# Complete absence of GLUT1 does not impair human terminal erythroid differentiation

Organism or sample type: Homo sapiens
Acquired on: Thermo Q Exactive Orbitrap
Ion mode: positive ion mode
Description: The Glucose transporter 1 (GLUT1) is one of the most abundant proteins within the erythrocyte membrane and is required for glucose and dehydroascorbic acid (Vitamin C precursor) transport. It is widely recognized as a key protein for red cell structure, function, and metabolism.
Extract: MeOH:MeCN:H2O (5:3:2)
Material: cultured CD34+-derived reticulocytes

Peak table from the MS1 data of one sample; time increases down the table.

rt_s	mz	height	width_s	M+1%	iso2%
100	710.0768	2.5e5	1	-	-
100	709.9338	2.5e5	1	-	-
100	263.9348	1.9e5	2	-	-
100	434.7796	1.8e5	1	-	-
100	710.2200	1.3e5	1	-	-
100	252.6774	1.3e5	1	-	-
100	258.1697	1.2e5	1	-	-
100	351.2427	1.2e5	1	-	-
100	231.0837	7.2e4	2	-	-
100	392.1480	5.9e4	2	-	-
100	120.0810	5.7e4	3	-	-
100	166.0862	5.7e4	2	-	-
100	204.2201	2.8e4	3	-	-
100	90.0089	2.8e4	3	-	-
100	94.1041	2.2e4	3	-	-
100	232.9799	2.0e4	2	-	-
101	146.1651	2.6e5	4	-	-
101	116.0709	2.5e5	6	-	-
101	223.4873	2.3e5	2	-	-
101	394.1637	2.3e5	2	-	-
101	93.6025	2.0e5	4	-	-
101	235.1852	1.5e5	2	-	-
101	77.9995	1.5e5	9	-	-
101	193.1383	1.4e5	3	28	-
101	315.2037	1.0e5	1	-	-
101	170.0811	9.3e4	2	-	-
101	232.1542	8.8e4	1	-	-
101	71.0738	8.2e4	3	-	-
101	275.5135	6.9e4	1	-	-
101	229.1545	6.9e4	3	-	-
101	123.1170	6.2e4	4	-	-
101	102.1156	5.8e4	3	-	-
101	162.0760	5.7e4	6	-	-
101	69.0456	4.4e4	62	-	-
101	445.1377	4.1e4	2	-	-
101	192.1380	4.0e4	2	-	-
101	85.5910	3.5e4	3	-	-
101	199.9877	3.5e4	24	-	-
101	225.2047	2.1e4	3	-	-
101	79.5870	2.0e4	3	-	-
101	133.0860	2.4e5	2	-	-
101	441.7874	2.4e5	1	53	-
101	82.5378	2.1e5	49	-	-
101	262.8389	1.8e5	1	49	-
101	84.0815	1.7e5	57	-	-
101	284.1853	1.6e5	1	-	-
101	253.1279	1.3e5	1	-	-
101	157.0833	9.4e4	2	-	-
101	131.9743	8.9e4	57	-	-
101	315.1335	8.1e4	2	-	-
101	89.0604	7.7e4	2	-	-
101	132.1019	7.7e4	4	-	-
101	200.0916	7.3e4	3	-	-
101	111.9687	6.8e4	65	-	-
101	569.1821	6.8e4	2	-	-
101	110.0090	5.9e4	58	-	-
101	111.0444	5.6e4	3	-	-
101	176.0739	5.2e4	2	-	-
101	151.0964	5.0e4	4	-	-
101	151.0352	4.1e4	6	-	-
101	407.1292	4.0e4	2	-	-
101	654.2070	3.8e4	2	-	-
101	82.0145	3.8e4	55	-	-
101	143.0940	3.8e4	2	-	-
101	122.0966	3.6e4	3	-	-
101	83.5366	3.6e4	9	-	-
101	72.0816	3.3e4	5	-	-
101	83.0382	3.3e4	34	-	-
101	86.0971	3.3e4	5	-	-
101	122.0272	2.6e4	2	-	-
102	231.1702	1.6e5	1	-	-
102	177.1120	1.2e5	2	-	-
102	73.5327	1.0e5	5	-	-
102	231.1201	1.0e5	2	-	-
102	226.0709	6.9e4	2	-	-
102	89.0026	2.1e4	11	-	-
102	96.9615	1.6e4	54	-	-
102	350.2065	2.4e5	1	-	-
102	180.1019	4.0e4	2	-	-
102	158.0964	3.9e4	2	-	-
102	264.2685	1.9e4	5	-	-
103	380.2558	1.9e5	5	22	-
103	140.0706	1.1e5	3	-	-
103	151.0242	7.3e4	3	-	-
103	195.0764	6.6e4	2	-	-
103	110.5219	4.1e4	4	-	-
103	240.1230	1.5e5	1	-	-
103	152.0707	1.3e5	2	-	-
103	135.1017	9.2e4	2	-	-
103	80.0503	8.7e4	14	-	-
103	110.0605	8.1e4	2	-	-
103	97.5149	7.2e4	29	-	-
103	99.0142	6.4e4	11	-	-
103	143.1067	5.9e4	3	-	-
103	225.1096	5.7e4	2	-	-
103	322.1761	4.9e4	2	-	-
103	168.0656	4.8e4	2	-	-
103	169.9772	2.6e4	13	-	-
103	139.0751	2.5e4	4	-	-
103	156.1020	2.2e4	2	-	-
